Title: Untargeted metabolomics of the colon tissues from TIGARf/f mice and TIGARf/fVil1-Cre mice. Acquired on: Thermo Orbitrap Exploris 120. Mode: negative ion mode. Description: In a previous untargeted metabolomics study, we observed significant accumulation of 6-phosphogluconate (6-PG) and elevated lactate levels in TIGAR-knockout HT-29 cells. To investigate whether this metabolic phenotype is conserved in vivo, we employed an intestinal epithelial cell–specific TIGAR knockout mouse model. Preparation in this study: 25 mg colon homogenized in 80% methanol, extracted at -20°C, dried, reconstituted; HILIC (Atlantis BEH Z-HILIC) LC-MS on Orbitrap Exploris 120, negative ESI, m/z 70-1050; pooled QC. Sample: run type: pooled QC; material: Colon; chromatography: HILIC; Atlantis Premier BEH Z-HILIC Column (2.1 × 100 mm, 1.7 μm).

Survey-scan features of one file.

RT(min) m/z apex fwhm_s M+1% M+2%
1.09 134.047 1.4e7 2 - -
1.26 200.056 1.2e7 12 9 1
1.26 244.066 8.2e6 12 1 -
1.27 135.031 3.6e7 1 - -
1.30 126.905 1.3e7 3 - -
1.31 194.013 9.5e6 12 5 5
1.32 135.031 7.2e7 1 - -
1.32 306.058 9.3e6 12 12 -
1.38 135.031 9.9e7 4 5 -
1.38 243.062 8.5e7 12 - -
1.38 279.039 9.2e6 12 10 32
1.40 135.031 9.2e7 3 6 -
1.40 110.976 7.5e6 3 - -
1.40 117.056 7.4e6 2 - -
1.40 87.045 6.2e6 1 - -
1.42 117.056 1.1e7 2 - -
1.42 87.045 7.7e6 1 7 -
1.43 293.052 6.4e6 10 13 -
1.44 117.056 1.2e7 3 6 -
1.52 146.966 5.1e6 6 - -
1.53 209.949 2.9e7 3 0 14
1.53 243.899 1.2e7 4 - -
1.53 198.904 8.3e6 3 - -
1.53 244.897 7.4e6 3 3 3
1.60 87.045 5.2e6 6 - -
1.69 151.026 6.3e7 6 6 -
1.72 136.007 1.7e7 2 4 5
1.73 163.018 2.1e7 3 - -
1.81 163.018 2.0e7 2 5 5
1.81 136.007 1.6e7 3 - -
1.84 151.026 7.1e7 8 - -
1.85 87.009 5.1e6 4 - -
1.88 87.009 5.2e6 3 - -
1.95 267.073 7.7e7 11 12 1
1.95 673.410 8.7e6 10 38 -
2.01 103.040 5.5e6 1 5 -
2.04 103.040 6.3e6 1 - -
2.10 130.087 1.6e7 2 - -
2.11 103.040 7.6e6 7 5 1
2.14 164.072 2.6e7 10 10 1
2.18 130.087 3.8e7 4 - -
2.22 130.087 5.4e7 4 - -
2.27 130.087 6.0e7 4 7 -
2.28 132.012 9.8e6 2 - -
2.29 130.087 5.0e7 2 7 -
2.30 132.012 1.2e7 1 - -
2.31 166.018 8.1e7 4 5 1
2.31 335.116 1.6e7 5 13 2
2.36 132.012 2.0e7 1 5 -
2.36 130.087 5.6e7 4 - -
2.37 366.206 6.7e6 5 17 4
2.37 132.012 2.2e7 1 4 5
2.39 132.012 2.1e7 4 - -
2.39 212.090 6.1e6 4 9 1
2.40 130.087 6.5e7 3 7 -
2.41 364.281 1.2e7 4 19 2
2.42 283.164 8.1e6 5 13 1
2.43 129.019 8.9e6 1 - -
2.43 178.018 7.1e6 2 5 5
2.46 129.019 2.6e7 2 5 -
2.46 191.020 1.1e7 6 7 2
2.47 129.019 2.7e7 2 6 1
2.47 254.982 1.2e7 5 7 -
2.47 203.083 1.0e7 8 - -
2.50 129.019 2.3e7 2 - -
2.52 152.002 3.8e7 2 2 -
2.59 148.044 5.2e6 3 8 -
2.59 152.002 5.4e7 6 - -
2.60 218.103 1.4e7 2 - -
2.60 222.098 7.5e6 3 - -
2.60 89.024 1.4e7 1 2 -
2.61 222.098 8.3e6 2 10 1
2.61 89.024 6.5e7 1 - -
2.62 218.103 1.6e7 2 - -
2.62 89.024 9.4e7 1 - -
2.62 186.046 2.1e7 1 - -
2.62 188.045 5.6e6 1 - -
2.63 282.084 5.4e6 8 11 -
2.64 89.024 2.7e8 1 - -
2.65 89.024 3.9e8 1 - -
2.66 249.079 1.0e7 6 11 1
2.66 89.024 5.8e8 2 3 -
2.66 201.038 9.7e6 2 - -
2.67 103.040 6.3e6 4 - -
2.67 187.048 5.3e6 4 17 -
2.67 89.024 5.5e8 1 4 -
2.68 188.045 1.9e7 3 21 -
2.68 218.103 1.9e7 3 - -
2.68 89.024 5.8e8 1 3 -
2.68 187.044 5.8e6 3 - -
2.69 89.024 5.7e8 1 - -
2.70 88.040 7.1e6 5 9 -
2.71 103.040 7.5e6 2 - -
2.72 187.042 3.2e8 7 7 -
2.72 186.046 8.2e7 7 5 27
2.72 218.103 3.9e7 4 10 1
2.72 221.012 1.2e7 6 - -
2.72 88.040 7.7e6 2 - -
2.72 115.021 5.8e6 5 - -
2.72 89.024 6.0e8 1 4 1
2.72 201.038 1.3e7 7 - -
2.73 202.079 5.4e6 7 - -
2.73 89.024 6.6e8 1 3 1
2.73 188.045 1.9e7 2 22 -
2.73 88.040 6.4e6 3 - -
2.73 201.058 6.1e6 12 - -
2.74 103.040 8.0e6 3 5 -
2.75 89.024 5.9e8 2 0 -
2.75 89.024 4.3e8 2 0 -
2.75 218.103 1.4e7 1 - -
2.76 103.040 6.9e6 3 - -
2.81 89.024 1.2e8 1 - -
2.82 89.024 9.4e7 3 - -
2.83 103.040 7.1e6 2 - -
2.87 89.024 6.6e7 2 - -
2.87 119.035 5.8e6 3 - -
2.88 116.072 8.7e6 1 - -
2.88 160.062 9.8e6 2 7 1
2.88 119.035 6.7e6 2 - -
2.88 116.035 5.7e6 4 4 -
2.89 89.024 5.6e7 1 - -
2.90 89.024 5.8e7 3 - -
2.90 116.072 1.6e7 1 5 -
2.90 160.062 7.6e6 2 - -
2.91 119.035 6.0e6 2 5 -
2.93 89.024 4.1e7 2 4 -
2.93 116.072 2.3e7 3 - -
2.93 300.040 8.8e6 3 9 4
2.95 116.072 2.5e7 1 - -
3.00 89.024 2.8e7 2 3 -
3.00 129.019 1.5e7 1 5 1
3.00 206.046 9.5e6 4 12 1
3.01 189.040 6.0e7 2 8 1
3.02 116.072 4.3e7 5 6 1
3.02 87.045 1.5e7 1 4 -
3.03 114.056 6.2e6 1 6 1
3.04 114.056 1.3e7 1 7 -
3.04 139.985 7.5e6 2 2 10
3.05 116.072 2.4e7 1 5 -
3.06 139.985 8.9e6 2 2 9
3.06 103.040 5.5e6 1 - -
3.06 116.072 2.8e7 3 4 -
3.07 114.056 2.8e7 2 - -
3.08 103.040 6.1e6 2 5 1
3.08 89.024 1.7e7 1 - -
3.09 114.056 3.4e7 2 0 -
3.12 114.056 3.5e7 1 - -
3.12 89.024 1.7e7 4 - -
3.13 114.056 3.3e7 2 0 -
3.15 114.056 1.9e7 2 0 -
3.15 89.024 1.3e7 1 - -
3.15 134.895 1.2e7 2 - -
3.15 162.056 5.4e6 2 10 -
3.16 206.046 1.4e7 4 12 1
3.18 129.019 6.1e6 1 - -
3.19 87.009 1.0e7 1 - -
3.19 371.136 1.5e7 3 12 3
3.20 285.062 1.6e7 2 12 -
3.20 279.089 8.5e6 4 11 -
3.22 350.109 5.6e7 3 15 3
3.22 87.009 1.6e7 2 4 -
3.22 254.034 7.2e6 5 9 5
3.22 217.048 1.2e8 8 7 34
3.22 129.019 1.9e7 3 5 -
3.22 126.020 8.5e6 7 - -
3.22 300.040 5.4e6 7 13 5
3.23 189.040 5.6e7 3 7 1
3.23 181.072 4.0e7 13 - -
3.23 165.034 2.2e7 3 5 5
3.23 215.033 1.7e7 5 - -
3.23 82.030 6.6e6 3 6 -
3.23 164.840 6.2e6 19 - -
3.23 322.114 5.2e6 3 13 -
3.23 128.035 6.1e7 1 3 -
3.23 80.965 3.0e7 3 - -
3.24 217.083 3.9e7 3 10 1
3.24 129.019 1.4e7 1 7 -
3.24 285.045 2.3e7 12 6 -
3.24 163.840 1.4e7 8 - -
3.24 167.021 1.3e7 3 6 -
3.24 162.842 6.1e6 19 - -
3.24 284.049 5.9e6 12 4 24
3.25 128.035 8.8e7 2 5 1
3.25 94.925 6.2e6 5 - -
3.26 80.965 1.8e7 2 - -
3.26 207.068 1.2e7 10 - -
3.27 89.024 3.8e7 1 - -
3.27 180.067 1.9e7 5 - -
3.27 92.928 8.5e6 6 - -
3.28 89.024 4.7e7 1 - -
3.29 162.077 2.2e7 4 - -
3.30 302.055 5.6e6 3 9 -
3.31 146.046 9.5e6 2 7 -
3.33 92.928 6.6e6 2 - -
3.34 89.024 5.3e7 3 3 -
3.36 89.024 5.5e7 2 4 -
3.37 163.840 1.0e7 2 - -
3.37 285.062 6.3e6 4 13 -
3.37 92.928 6.0e6 3 - -
3.37 162.077 1.2e7 1 - -
3.38 80.965 5.6e6 3 - -
3.39 89.024 5.3e7 5 - -
3.40 254.034 7.6e6 4 7 5
3.40 80.965 5.2e6 2 - -
3.41 167.834 5.7e6 4 - -
3.42 92.928 8.6e6 3 - -
3.42 217.030 6.6e6 5 - -
3.43 94.925 6.7e6 10 - -
3.43 129.019 6.3e6 1 - -
3.43 149.046 5.4e6 4 6 -
3.44 128.035 6.4e7 2 6 1
3.44 162.077 1.0e8 4 7 1
3.44 275.054 2.3e7 9 9 31
3.44 163.840 2.1e7 4 - -
3.44 165.837 2.0e7 10 - -
3.44 217.083 1.8e7 4 8 1
3.44 239.077 1.1e7 10 10 2
3.44 167.021 7.4e6 3 6 -
3.44 167.834 7.2e6 4 - -
3.44 146.046 5.8e6 2 8 5
3.45 129.019 6.6e6 3 - -
3.45 163.840 1.6e7 6 - -
3.45 185.022 9.5e6 3 6 -
3.46 80.965 1.3e7 5 - -
3.48 187.072 1.7e7 4 7 -
3.48 111.020 2.1e7 1 - -
3.50 103.004 1.6e7 1 - -
3.50 163.025 9.2e6 1 - -
3.52 103.004 5.4e7 2 - -
3.52 89.024 4.7e7 2 - -
3.52 163.025 2.4e7 1 - -
3.53 111.020 4.5e7 3 4 3
3.53 287.052 2.2e7 4 - -
3.53 215.033 2.0e7 3 8 1
3.53 92.928 8.9e6 6 - -
3.53 94.925 5.8e6 2 - -
3.53 149.046 5.6e6 4 - -
3.54 302.055 5.5e6 3 10 5
3.54 89.024 4.8e7 2 - -
3.54 163.025 3.3e7 1 6 1
3.54 134.895 1.9e7 13 - -
3.54 146.046 1.5e7 4 6 -
3.54 129.019 7.7e6 2 5 -
3.54 136.892 6.4e6 12 - -
3.54 226.996 6.3e6 3 7 32
3.54 116.035 5.7e6 1 - -
3.55 103.004 5.2e7 2 4 -
3.58 89.024 3.9e7 1 - -
3.59 89.024 4.5e7 4 - -
3.61 89.024 3.6e7 4 - -
3.65 103.004 5.1e6 1 - -
3.66 179.056 6.2e6 2 6 1
3.67 89.024 2.9e7 1 - -
3.67 141.017 7.6e6 1 5 -
3.68 156.991 2.7e7 1 2 3
3.69 141.017 7.2e6 3 - -
3.69 158.989 6.8e6 2 - -
3.75 156.991 2.0e8 7 5 8
3.75 942.805 6.2e6 5 26 -
3.76 646.876 5.7e7 5 16 43
3.76 548.899 4.8e7 5 15 35
3.76 744.853 3.3e7 5 19 52
3.77 842.830 1.9e7 5 20 64
3.77 352.944 1.2e8 6 9 22
3.77 450.922 8.3e7 5 12 29
3.77 254.968 4.4e7 6 7 15
3.77 940.806 9.2e6 5 24 -
3.81 141.017 5.8e6 2 - -
3.82 167.021 5.8e6 1 8 -
3.83 167.021 7.3e6 2 6 1
3.84 141.017 7.4e6 2 - -
3.88 141.017 8.0e6 4 - -
3.91 124.007 5.9e7 1 1 7
3.91 179.056 5.5e7 2 - -
3.92 88.040 1.9e7 2 - -
3.93 286.978 2.3e7 4 5 8
3.93 165.040 8.0e6 1 - -
3.93 180.059 5.2e6 2 21 -
3.93 179.056 7.7e7 2 6 1
3.94 124.007 3.8e8 2 - -
3.94 79.957 1.2e7 1 - -
3.94 167.021 7.0e6 3 - -
3.94 103.004 7.5e6 3 - -
3.95 88.040 3.1e7 1 - -
3.96 126.003 2.1e7 4 - -
3.97 124.007 4.6e8 2 - -
3.97 167.021 1.4e7 2 - -
3.97 89.024 5.3e6 7 - -
3.98 124.007 4.6e8 2 - -
3.98 79.957 1.4e7 3 - -
3.98 145.014 9.7e6 2 - -
4.00 103.004 6.7e6 3 4 -
4.00 89.024 6.2e6 2 - -
4.01 79.957 1.1e7 2 - -
4.01 135.030 2.2e7 4 - -
4.01 292.036 6.0e6 2 7 3
4.01 167.021 6.4e7 2 6 1
4.01 88.040 5.5e7 2 - -
4.02 88.040 5.8e7 1 - -
4.03 125.011 1.1e7 1 - -
4.04 124.007 6.5e8 4 2 5
4.05 88.040 8.1e7 2 - -
4.05 79.957 2.0e7 2 - -
4.05 499.051 1.7e7 3 10 16
4.05 749.080 5.5e6 2 20 26
4.05 125.007 5.4e6 9 - -
4.05 249.022 2.9e7 3 4 10
4.05 374.036 9.3e6 3 8 12
4.06 88.040 9.3e7 1 - -
4.06 124.007 6.5e8 2 - -
4.06 145.014 2.6e7 2 6 -
4.07 88.040 9.3e7 1 4 -
4.08 145.014 2.8e7 1 6 1
4.08 71.014 5.4e6 1 3 -
4.08 124.007 3.4e8 1 - -
4.08 118.051 1.7e7 1 - -
4.08 135.030 1.3e7 2 - -
4.09 165.040 5.6e7 2 5 1
4.09 88.040 7.4e7 2 0 1
4.09 89.024 8.5e6 5 - -
4.09 112.052 8.2e6 2 5 12
4.10 271.004 2.3e7 1 4 9
4.10 74.025 1.7e7 2 2 -
4.10 259.091 8.7e7 1 9 -
4.10 265.048 5.5e7 1 6 5
4.10 118.051 5.1e7 1 5 -
4.10 203.029 6.3e6 1 - -
4.10 141.017 4.5e7 1 4 -
4.10 229.081 1.1e7 1 - -
4.10 271.102 1.0e7 1 11 -
4.10 206.010 6.5e6 1 5 -
4.11 118.051 5.2e7 3 5 1
4.11 170.043 6.2e6 2 5 -
4.12 200.054 3.1e7 2 7 -
4.12 446.063 1.2e7 2 11 -
4.12 364.060 8.5e6 2 10 -
4.12 528.066 8.3e6 2 17 -
4.12 610.069 8.1e6 2 17 -
4.12 282.057 5.7e6 2 8 -
4.12 692.072 6.7e6 2 20 -
4.12 70.338 5.1e6 1 - -
4.13 124.007 1.4e7 2 - -
4.13 553.037 7.0e6 8 - -
4.14 141.017 3.6e8 3 4 -
4.14 70.338 7.3e6 1 - -
4.14 880.048 6.4e6 7 - -
4.14 717.043 6.4e6 8 - -
4.15 305.023 2.4e8 9 9 -
4.15 387.026 2.2e8 9 - -
4.15 551.032 1.9e8 8 15 -
4.15 469.029 1.6e8 8 13 -
4.15 633.035 1.5e8 8 17 -
4.15 223.020 1.2e8 9 7 1
4.15 715.038 1.2e8 7 - -
4.15 797.041 4.8e7 7 23 8
4.15 961.047 1.7e7 7 25 9
4.15 135.030 6.1e6 6 - -
4.15 79.449 5.8e6 2 - -
4.15 108.012 6.7e6 2 - -
4.15 879.044 2.4e7 7 - -
4.15 202.079 1.0e7 8 - -
4.16 141.017 3.5e8 5 - -
4.16 716.042 2.4e7 7 - -
4.16 203.087 6.5e6 8 - -
4.16 389.030 5.5e6 8 - -
4.17 1043.050 6.0e6 7 31 -
4.18 388.029 2.5e7 8 - -
4.18 190.016 8.3e6 2 - -
4.18 70.338 6.9e6 2 - -
4.18 79.449 5.6e6 2 - -
4.18 471.034 5.2e6 7 - -
4.18 108.012 9.3e6 2 - -
4.18 635.040 7.0e6 7 - -
4.20 142.020 1.6e7 5 - -
4.23 682.034 1.4e7 4 18 4
4.23 764.037 9.6e6 5 24 5
4.24 108.012 3.4e7 3 3 5
4.24 190.016 2.7e7 2 5 5
4.24 436.024 1.9e7 3 11 4
4.24 354.021 1.6e7 3 9 5
4.24 600.031 1.5e7 4 - -
4.24 518.028 1.5e7 4 14 5
4.24 272.019 7.7e6 3 7 6
4.24 239.014 5.1e6 2 - -
4.24 141.017 3.0e8 4 - -
4.26 88.040 6.8e6 5 - -
4.26 567.006 6.6e6 13 17 -
4.26 649.009 6.5e6 13 - -
4.26 241.093 5.6e6 4 - -
4.27 321.083 7.2e6 3 17 -
4.29 141.017 1.8e8 3 - -
4.35 115.004 6.4e6 1 - -
4.37 115.004 2.6e7 1 5 -
4.37 71.014 6.0e6 1 - -
4.37 145.062 1.4e7 1 - -
4.38 321.083 2.6e7 3 12 2
4.39 115.004 4.6e7 2 - -
4.39 176.028 1.4e7 3 19 -
4.39 71.014 8.2e6 3 - -
4.40 115.004 3.9e7 1 - -
